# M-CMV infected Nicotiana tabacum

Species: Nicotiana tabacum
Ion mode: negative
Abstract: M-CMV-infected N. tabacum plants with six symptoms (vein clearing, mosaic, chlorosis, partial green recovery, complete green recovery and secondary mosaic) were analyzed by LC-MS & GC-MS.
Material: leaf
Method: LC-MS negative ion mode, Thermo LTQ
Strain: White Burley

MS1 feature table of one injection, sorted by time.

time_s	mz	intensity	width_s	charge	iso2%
332	816.3	4.5e3	5	-	-
332	727.6	3.4e3	3	-	-
332	597.6	2.7e3	4	-	-
332	971.7	2.5e3	3	-	-
332	415.2	2.1e3	10	-	-
332	631.3	1.4e3	2	-	-
332	907.6	1.4e3	3	-	-
332	499.4	1.1e3	2	-	-
333	406.6	4.7e3	6	-	-
333	435.5	3.5e3	3	-	-
333	968.7	2.6e3	4	-	-
333	394.0	2.2e3	6	-	-
333	420.5	2.0e3	10	-	-
333	362.5	1.6e3	2	-	-
333	869.3	1.5e3	2	-	-
333	949.9	1.2e3	5	-	-
333	599.6	1.1e3	3	-	-
333	817.4	5.0e3	2	1	-
333	721.7	4.8e3	6	-	-
333	720.7	4.5e3	6	-	-
333	436.6	2.6e3	3	-	-
333	789.0	2.5e3	6	-	-
333	350.9	2.2e3	5	-	-
333	933.5	1.9e3	5	-	-
333	387.4	1.9e3	4	-	-
333	995.0	1.7e3	3	-	-
333	734.7	4.2e3	6	1	-
333	818.7	3.8e3	3	-	-
333	921.5	3.1e3	4	-	-
333	779.8	2.9e3	2	-	-
333	737.5	2.8e3	5	-	-
333	757.6	2.6e3	6	-	-
333	385.5	1.6e3	5	-	-
333	814.9	1.4e3	3	-	-
333	506.2	1.1e3	3	-	-
334	425.4	3.1e3	2	-	-
334	723.3	1.6e3	9	-	-
334	986.8	1.3e3	4	-	-
334	539.5	1.1e3	6	-	-
334	175.1	9.8e2	8	-	-
334	548.7	9.3e2	3	-	-
334	857.8	2.9e3	6	-	-
334	687.8	2.6e3	5	-	-
334	449.5	2.6e3	10	-	-
334	383.5	2.4e3	6	-	-
334	469.4	2.0e3	3	-	-
334	886.7	1.9e3	6	-	-
334	239.2	1.7e3	4	-	-
334	228.4	1.6e3	2	-	-
334	507.6	1.5e3	7	-	-
334	551.6	1.4e3	4	-	-
334	354.4	1.3e3	4	-	-
334	552.7	1.3e3	7	-	-
334	981.6	9.9e2	2	-	-
334	491.7	9.3e2	3	-	-
334	358.3	8.3e2	2	-	-
335	352.5	4.7e3	3	-	-
335	802.6	3.3e3	4	-	-
335	716.8	2.7e3	3	-	-
335	367.5	2.3e3	6	-	-
335	650.9	2.0e3	4	-	-
335	771.5	1.9e3	4	-	-
335	837.6	1.8e3	3	-	-
335	314.4	1.8e3	4	-	-
335	643.6	1.7e3	4	-	-
335	900.7	1.6e3	3	-	-
335	493.6	1.1e3	9	-	-
335	768.8	8.1e2	3	-	-
335	267.4	4.9e3	2	-	-
335	613.4	3.3e3	3	-	-
335	177.1	2.3e3	6	-	-
335	667.7	2.2e3	4	-	-
335	438.5	1.9e3	12	-	-
335	901.7	1.8e3	7	-	-
335	891.6	1.6e3	14	-	-
335	913.0	1.5e3	4	-	-
335	604.6	1.5e3	5	-	-
335	335.5	1.5e3	3	-	-
335	300.5	1.4e3	4	-	-
335	705.4	1.4e3	6	-	-
335	114.0	1.4e3	5	-	-
335	690.6	1.4e3	4	-	-
335	467.5	1.1e3	7	-	-
335	918.1	1.1e3	3	-	-
336	727.1	4.0e3	2	-	-
336	371.3	3.9e3	4	-	-
336	313.4	3.5e3	2	-	-
336	983.2	3.0e3	7	-	-
336	825.8	2.8e3	6	1	-
336	125.0	2.1e3	3	-	-
336	671.5	2.0e3	4	-	-
336	758.2	2.0e3	2	-	-
336	632.8	1.8e3	2	-	-
336	314.7	1.6e3	3	-	-
336	392.4	1.6e3	7	-	-
336	836.9	1.6e3	3	-	-
336	786.7	1.4e3	5	-	-
336	169.1	1.3e3	3	-	-
336	200.3	1.2e3	4	-	-
336	866.7	1.2e3	4	-	-
